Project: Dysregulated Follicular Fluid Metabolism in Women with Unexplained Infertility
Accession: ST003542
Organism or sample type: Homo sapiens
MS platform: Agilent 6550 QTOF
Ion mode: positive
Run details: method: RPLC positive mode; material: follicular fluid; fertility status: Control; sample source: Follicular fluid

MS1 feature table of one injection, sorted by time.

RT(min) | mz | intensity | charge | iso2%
16.92 | 122.096 | 2.6e3 | - | -
16.92 | 228.267 | 2.5e3 | - | -
16.92 | 179.106 | 2.3e3 | - | -
16.92 | 518.319 | 2.1e3 | - | -
16.92 | 115.081 | 1.7e3 | - | -
16.92 | 468.304 | 1.5e3 | - | -
16.92 | 193.010 | 1.5e3 | - | -
16.92 | 173.011 | 1.5e3 | - | -
16.92 | 542.319 | 1.4e3 | - | -
16.92 | 149.059 | 1.3e3 | - | -
16.92 | 470.236 | 1.3e3 | - | -
16.92 | 154.049 | 1.1e3 | - | -
16.92 | 146.993 | 1.1e3 | - | -
16.92 | 167.105 | 1.1e3 | - | -
16.92 | 141.090 | 1.0e3 | - | -
16.92 | 570.349 | 1.0e3 | - | -
16.92 | 229.120 | 9.0e2 | - | -
16.99 | 184.063 | 1.0e4 | - | -
16.99 | 239.104 | 6.0e3 | - | -
16.99 | 191.013 | 4.7e3 | - | -
16.99 | 201.042 | 4.1e3 | - | -
16.99 | 132.101 | 3.5e3 | - | -
16.99 | 123.080 | 3.3e3 | - | -
16.99 | 143.998 | 3.2e3 | - | -
16.99 | 235.167 | 2.9e3 | - | -
16.99 | 118.122 | 1.9e3 | - | -
16.99 | 178.118 | 1.6e3 | - | -
16.99 | 120.082 | 1.4e3 | - | -
16.99 | 112.895 | 1.4e3 | - | -
16.99 | 163.074 | 1.3e3 | - | -
16.99 | 125.986 | 1.3e3 | - | -
16.99 | 261.129 | 1.2e3 | - | -
16.99 | 109.064 | 1.1e3 | - | -
16.99 | 382.692 | 9.5e2 | - | -
16.99 | 146.116 | 9.2e2 | - | -
16.99 | 211.168 | 8.8e2 | - | -
16.99 | 183.079 | 8.7e2 | - | -
16.99 | 139.112 | 7.7e2 | - | -
16.99 | 302.195 | 7.7e2 | - | -
16.99 | 238.177 | 7.6e2 | - | -
17.09 | 162.112 | 3.4e3 | - | -
17.09 | 137.095 | 2.1e3 | - | -
17.09 | 188.034 | 2.0e3 | - | -
17.09 | 135.080 | 1.6e3 | - | -
17.09 | 148.112 | 1.4e3 | - | -
17.09 | 188.090 | 1.2e3 | - | -
17.09 | 217.103 | 1.0e3 | - | -
17.09 | 186.066 | 9.7e2 | - | -
17.09 | 190.930 | 8.6e2 | - | -
17.09 | 131.084 | 8.5e2 | - | -
17.09 | 229.144 | 8.1e2 | - | -
17.09 | 252.799 | 7.7e2 | - | -
17.09 | 384.689 | 7.4e2 | - | -
17.09 | 322.736 | 5.8e2 | - | -
17.09 | 118.064 | 5.4e2 | - | -
17.09 | 160.003 | 5.3e2 | - | -
17.14 | 236.148 | 3.0e3 | - | -
17.14 | 138.054 | 2.5e3 | - | -
17.14 | 127.072 | 2.3e3 | - | -
17.14 | 177.053 | 1.9e3 | - | -
17.14 | 308.760 | 1.6e3 | - | -
17.14 | 150.942 | 1.3e3 | - | -
17.14 | 306.763 | 1.1e3 | - | -
17.14 | 147.115 | 1.1e3 | - | -
17.14 | 145.133 | 8.9e2 | - | -
17.14 | 418.659 | 7.8e2 | - | -
17.14 | 312.753 | 5.3e2 | - | -
17.14 | 195.064 | 4.6e2 | - | -
17.14 | 422.678 | 4.4e2 | - | -
17.19 | 112.999 | 2.9e3 | - | -
17.19 | 366.718 | 1.0e3 | - | -
17.19 | 310.758 | 8.8e2 | - | -
17.19 | 289.936 | 8.2e2 | - | -
17.19 | 112.083 | 7.5e2 | - | -
17.19 | 256.818 | 7.4e2 | - | -
17.19 | 420.657 | 7.1e2 | - | -
17.19 | 201.100 | 7.0e2 | - | -
17.19 | 424.675 | 6.9e2 | - | -
17.19 | 141.065 | 6.8e2 | - | -
17.19 | 210.113 | 6.3e2 | - | -
17.19 | 126.054 | 6.2e2 | - | -
17.19 | 484.632 | 5.8e2 | - | -
17.19 | 133.084 | 5.7e2 | - | -
17.19 | 173.128 | 5.2e2 | - | -
17.19 | 476.618 | 4.7e2 | - | -
17.19 | 364.696 | 4.4e2 | - | -
17.19 | 187.109 | 3.8e2 | - | -
17.23 | 194.116 | 6.1e3 | - | -
17.23 | 250.802 | 1.2e3 | - | -
17.23 | 368.715 | 8.7e2 | - | -
17.23 | 478.614 | 6.2e2 | - | -
17.23 | 345.166 | 4.4e2 | - | -
17.23 | 159.973 | 4.1e2 | - | -
17.28 | 152.056 | 5.6e3 | 1 | -
17.28 | 148.944 | 3.6e3 | - | -
17.28 | 112.099 | 1.8e3 | - | -
17.28 | 119.105 | 1.6e3 | - | -
17.28 | 125.106 | 1.1e3 | - | -
17.28 | 248.805 | 9.8e2 | - | -
17.28 | 145.066 | 9.7e2 | - | -
